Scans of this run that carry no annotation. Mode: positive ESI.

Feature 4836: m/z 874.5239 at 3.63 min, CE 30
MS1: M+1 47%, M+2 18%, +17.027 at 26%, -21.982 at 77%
<mz>184.0732</mz><i>100</i> <mz>185.0765</mz><i>4</i> <mz>691.4515</mz><i>2</i> <mz>874.5288</mz><i>3</i>

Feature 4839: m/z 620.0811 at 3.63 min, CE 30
<mz>86.0961</mz><i>2</i> <mz>102.0910</mz><i>5</i> <mz>123.1164</mz><i>5</i> <mz>184.0732</mz><i>100</i> <mz>202.1070</mz><i>5</i> <mz>479.3351</mz><i>3</i> <mz>485.2839</mz><i>2</i> <mz>620.0809</mz><i>3</i>

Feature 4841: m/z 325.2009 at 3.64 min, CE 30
<mz>109.1012</mz><i>100</i> <mz>123.0803</mz><i>92</i>

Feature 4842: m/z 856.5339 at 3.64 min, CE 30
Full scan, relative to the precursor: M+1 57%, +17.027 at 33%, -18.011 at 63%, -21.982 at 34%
<mz>184.0518</mz><i>3</i> <mz>184.0732</mz><i>100</i> <mz>185.0771</mz><i>3</i> <mz>856.5424</mz><i>2</i>

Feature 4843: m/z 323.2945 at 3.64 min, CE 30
<mz>216.7715</mz><i>100</i>

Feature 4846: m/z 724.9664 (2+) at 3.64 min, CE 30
<mz>184.0732</mz><i>48</i> <mz>202.1073</mz><i>15</i> <mz>216.1229</mz><i>49</i> <mz>298.2014</mz><i>8</i> <mz>385.2703</mz><i>9</i> <mz>476.3170</mz><i>11</i> <mz>485.2856</mz><i>8</i> <mz>517.3561</mz><i>13</i> <mz>617.9060</mz><i>16</i> <mz>618.4067</mz><i>10</i> <mz>724.9664</mz><i>100</i> <mz>1151.7301</mz><i>13</i> <mz>1265.7629</mz><i>13</i> <mz>1266.7659</mz><i>10</i>

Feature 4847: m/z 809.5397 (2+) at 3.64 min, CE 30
<mz>166.1588</mz><i>9</i> <mz>184.0731</mz><i>16</i> <mz>184.1694</mz><i>26</i> <mz>202.1075</mz><i>10</i> <mz>385.2700</mz><i>14</i> <mz>517.3560</mz><i>9</i> <mz>617.9059</mz><i>14</i> <mz>618.4075</mz><i>7</i> <mz>658.9465</mz><i>19</i> <mz>659.4474</mz><i>13</i> <mz>809.5391</mz><i>100</i> <mz>1151.7294</mz><i>13</i> <mz>1434.9135</mz><i>16</i> <mz>1435.9108</mz><i>11</i>

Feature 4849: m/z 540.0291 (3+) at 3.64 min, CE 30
<mz>184.1688</mz><i>14</i> <mz>202.1072</mz><i>33</i> <mz>284.6829</mz><i>15</i> <mz>334.7276</mz><i>43</i> <mz>335.2302</mz><i>15</i> <mz>375.7668</mz><i>23</i> <mz>476.3187</mz><i>20</i> <mz>476.8154</mz><i>16</i> <mz>485.2868</mz><i>14</i> <mz>540.0289</mz><i>100</i> <mz>585.3760</mz><i>23</i> <mz>717.9595</mz><i>20</i> <mz>718.4621</mz><i>17</i> <mz>868.5526</mz><i>20</i>

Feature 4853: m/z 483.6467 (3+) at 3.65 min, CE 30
<mz>202.1075</mz><i>74</i> <mz>216.1231</mz><i>90</i> <mz>284.1856</mz><i>45</i> <mz>284.6836</mz><i>33</i> <mz>285.1851</mz><i>30</i> <mz>334.7274</mz><i>64</i> <mz>391.7444</mz><i>34</i> <mz>392.2450</mz><i>28</i> <mz>412.2716</mz><i>46</i> <mz>483.6477</mz><i>100</i> <mz>485.2841</mz><i>42</i> <mz>585.3799</mz><i>42</i> <mz>633.3891</mz><i>33</i> <mz>699.4043</mz><i>28</i>

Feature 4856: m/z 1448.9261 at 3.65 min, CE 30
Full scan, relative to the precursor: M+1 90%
<mz>166.1595</mz><i>11</i> <mz>202.1074</mz><i>7</i> <mz>216.1231</mz><i>17</i> <mz>285.1824</mz><i>7</i> <mz>298.2004</mz><i>11</i> <mz>385.2696</mz><i>13</i> <mz>467.3495</mz><i>7</i> <mz>499.3013</mz><i>11</i> <mz>581.3776</mz><i>8</i> <mz>668.4515</mz><i>11</i> <mz>750.5296</mz><i>6</i> <mz>782.4771</mz><i>7</i> <mz>951.6225</mz><i>7</i> <mz>1448.9263</mz><i>100</i>

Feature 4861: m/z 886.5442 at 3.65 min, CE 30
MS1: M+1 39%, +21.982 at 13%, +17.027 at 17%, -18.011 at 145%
<mz>125.0003</mz><i>2</i> <mz>184.0732</mz><i>100</i> <mz>185.0775</mz><i>3</i> <mz>886.5408</mz><i>2</i>

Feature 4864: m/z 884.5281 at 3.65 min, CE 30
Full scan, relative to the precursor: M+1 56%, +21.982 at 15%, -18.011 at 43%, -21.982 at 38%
<mz>184.0732</mz><i>100</i>

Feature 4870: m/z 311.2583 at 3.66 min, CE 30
<mz>69.0697</mz><i>100</i> <mz>97.1015</mz><i>69</i> <mz>109.1013</mz><i>95</i> <mz>111.1170</mz><i>77</i> <mz>121.1013</mz><i>67</i> <mz>123.0812</mz><i>59</i> <mz>123.1169</mz><i>93</i> <mz>141.8463</mz><i>46</i> <mz>311.2550</mz><i>62</i>

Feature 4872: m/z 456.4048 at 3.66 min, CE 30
<mz>51.3448</mz><i>67</i> <mz>59.0601</mz><i>83</i> <mz>139.1111</mz><i>100</i>

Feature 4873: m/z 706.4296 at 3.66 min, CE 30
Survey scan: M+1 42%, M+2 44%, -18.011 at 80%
<mz>86.0964</mz><i>3</i> <mz>184.0517</mz><i>4</i> <mz>184.0732</mz><i>100</i> <mz>185.0764</mz><i>3</i> <mz>706.4350</mz><i>3</i>

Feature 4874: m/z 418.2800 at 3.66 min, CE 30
<mz>52.9238</mz><i>35</i> <mz>59.0603</mz><i>50</i> <mz>79.9071</mz><i>40</i> <mz>88.1122</mz><i>100</i> <mz>244.8684</mz><i>47</i> <mz>307.3245</mz><i>46</i> <mz>393.0930</mz><i>45</i>

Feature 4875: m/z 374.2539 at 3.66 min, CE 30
<mz>74.0965</mz><i>49</i> <mz>87.0436</mz><i>47</i> <mz>88.1119</mz><i>100</i> <mz>96.0861</mz><i>40</i> <mz>115.1233</mz><i>42</i>

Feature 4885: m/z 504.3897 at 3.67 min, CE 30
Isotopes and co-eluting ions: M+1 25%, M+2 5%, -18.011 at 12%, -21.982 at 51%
<mz>59.0604</mz><i>100</i> <mz>68.0145</mz><i>49</i> <mz>88.1120</mz><i>59</i> <mz>102.1274</mz><i>76</i> <mz>123.0798</mz><i>58</i> <mz>209.9551</mz><i>50</i> <mz>242.9871</mz><i>53</i> <mz>250.7234</mz><i>55</i> <mz>381.2996</mz><i>81</i>

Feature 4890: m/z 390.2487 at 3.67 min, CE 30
<mz>88.1118</mz><i>64</i> <mz>95.0858</mz><i>38</i> <mz>149.0238</mz><i>100</i> <mz>275.1866</mz><i>31</i>

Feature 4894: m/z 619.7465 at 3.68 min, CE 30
<mz>84.0806</mz><i>4</i> <mz>86.0962</mz><i>2</i> <mz>102.0910</mz><i>2</i> <mz>123.1167</mz><i>5</i> <mz>140.1434</mz><i>2</i> <mz>184.0732</mz><i>100</i> <mz>202.1079</mz><i>6</i> <mz>284.1848</mz><i>2</i> <mz>285.1822</mz><i>2</i> <mz>325.7213</mz><i>2</i> <mz>334.7265</mz><i>2</i> <mz>341.2436</mz><i>2</i> <mz>479.3348</mz><i>3</i> <mz>619.7468</mz><i>4</i>

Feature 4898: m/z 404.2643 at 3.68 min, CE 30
<mz>88.1120</mz><i>100</i> <mz>92.0406</mz><i>33</i> <mz>99.0440</mz><i>51</i> <mz>109.1010</mz><i>33</i> <mz>184.0738</mz><i>55</i> <mz>259.9525</mz><i>43</i>

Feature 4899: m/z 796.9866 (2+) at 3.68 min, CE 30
<mz>184.0734</mz><i>100</i> <mz>185.0774</mz><i>7</i> <mz>322.3598</mz><i>3</i> <mz>360.1698</mz><i>4</i> <mz>644.9930</mz><i>4</i> <mz>796.9932</mz><i>9</i> <mz>893.8862</mz><i>3</i>

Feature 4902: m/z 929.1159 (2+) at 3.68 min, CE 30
<mz>166.1588</mz><i>12</i> <mz>184.0733</mz><i>42</i> <mz>184.1690</mz><i>21</i> <mz>202.1075</mz><i>13</i> <mz>285.1808</mz><i>10</i> <mz>341.2428</mz><i>18</i> <mz>385.2701</mz><i>9</i> <mz>423.3213</mz><i>7</i> <mz>759.4916</mz><i>13</i> <mz>759.9949</mz><i>8</i> <mz>778.5209</mz><i>10</i> <mz>779.0185</mz><i>11</i> <mz>929.1163</mz><i>100</i> <mz>1434.9142</mz><i>8</i>

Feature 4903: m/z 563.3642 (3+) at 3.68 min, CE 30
<mz>202.1075</mz><i>67</i> <mz>216.1229</mz><i>62</i> <mz>284.1852</mz><i>28</i> <mz>284.6843</mz><i>19</i> <mz>285.1831</mz><i>19</i> <mz>312.7143</mz><i>66</i> <mz>313.2156</mz><i>25</i> <mz>325.7230</mz><i>23</i> <mz>341.2434</mz><i>22</i> <mz>485.2879</mz><i>23</i> <mz>491.9893</mz><i>38</i> <mz>492.6639</mz><i>18</i> <mz>541.3489</mz><i>25</i> <mz>563.3642</mz><i>100</i>

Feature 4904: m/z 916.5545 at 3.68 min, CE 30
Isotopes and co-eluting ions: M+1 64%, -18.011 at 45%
<mz>104.1067</mz><i>2</i> <mz>124.9998</mz><i>2</i> <mz>184.0514</mz><i>3</i> <mz>184.0732</mz><i>100</i> <mz>185.0763</mz><i>2</i> <mz>916.5546</mz><i>3</i>

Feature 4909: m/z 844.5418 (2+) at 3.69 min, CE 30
<mz>166.1590</mz><i>18</i> <mz>184.0732</mz><i>100</i> <mz>202.1075</mz><i>17</i> <mz>216.1228</mz><i>29</i> <mz>284.1857</mz><i>9</i> <mz>285.1827</mz><i>11</i> <mz>298.2017</mz><i>27</i> <mz>312.7144</mz><i>13</i> <mz>341.2451</mz><i>13</i> <mz>423.3198</mz><i>12</i> <mz>485.2825</mz><i>11</i> <mz>844.5424</mz><i>70</i> <mz>1107.7103</mz><i>10</i> <mz>1390.8923</mz><i>14</i>

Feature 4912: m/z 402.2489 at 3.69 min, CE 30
<mz>88.1120</mz><i>100</i> <mz>174.8299</mz><i>57</i> <mz>184.0733</mz><i>80</i> <mz>283.2609</mz><i>82</i>

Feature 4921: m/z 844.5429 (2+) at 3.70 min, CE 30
<mz>166.1589</mz><i>16</i> <mz>184.0732</mz><i>100</i> <mz>202.1079</mz><i>14</i> <mz>216.1229</mz><i>16</i> <mz>284.1846</mz><i>8</i> <mz>298.2013</mz><i>21</i> <mz>312.7150</mz><i>9</i> <mz>341.2435</mz><i>8</i> <mz>485.2838</mz><i>9</i> <mz>495.3425</mz><i>8</i> <mz>499.3003</mz><i>9</i> <mz>715.9571</mz><i>9</i> <mz>844.5433</mz><i>73</i> <mz>1390.8905</mz><i>10</i>

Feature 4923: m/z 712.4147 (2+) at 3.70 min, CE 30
<mz>159.0657</mz><i>4</i> <mz>159.2782</mz><i>3</i> <mz>184.0732</mz><i>100</i> <mz>216.1229</mz><i>13</i> <mz>284.6852</mz><i>7</i> <mz>285.1816</mz><i>4</i> <mz>344.3542</mz><i>4</i> <mz>360.1664</mz><i>10</i> <mz>391.7444</mz><i>6</i> <mz>463.7728</mz><i>6</i> <mz>529.3491</mz><i>16</i> <mz>533.3389</mz><i>6</i> <mz>653.3439</mz><i>19</i> <mz>712.4183</mz><i>33</i>

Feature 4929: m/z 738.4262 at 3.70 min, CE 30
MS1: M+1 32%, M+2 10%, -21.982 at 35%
<mz>86.0971</mz><i>2</i> <mz>102.1275</mz><i>100</i> <mz>184.0733</mz><i>35</i> <mz>354.1365</mz><i>2</i> <mz>555.3665</mz><i>3</i>

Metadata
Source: Caenorhabditis elegans
Mass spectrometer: Thermo Orbitrap ID-X Tribrid
Method: positive mode lipidomics, C18
Material: whole worms (day 1 adults)
Time: day 1 adult
Medium: NGM plates with OP50, 51 mM NaCl
Genotype: osm-8(dr170) mutant
This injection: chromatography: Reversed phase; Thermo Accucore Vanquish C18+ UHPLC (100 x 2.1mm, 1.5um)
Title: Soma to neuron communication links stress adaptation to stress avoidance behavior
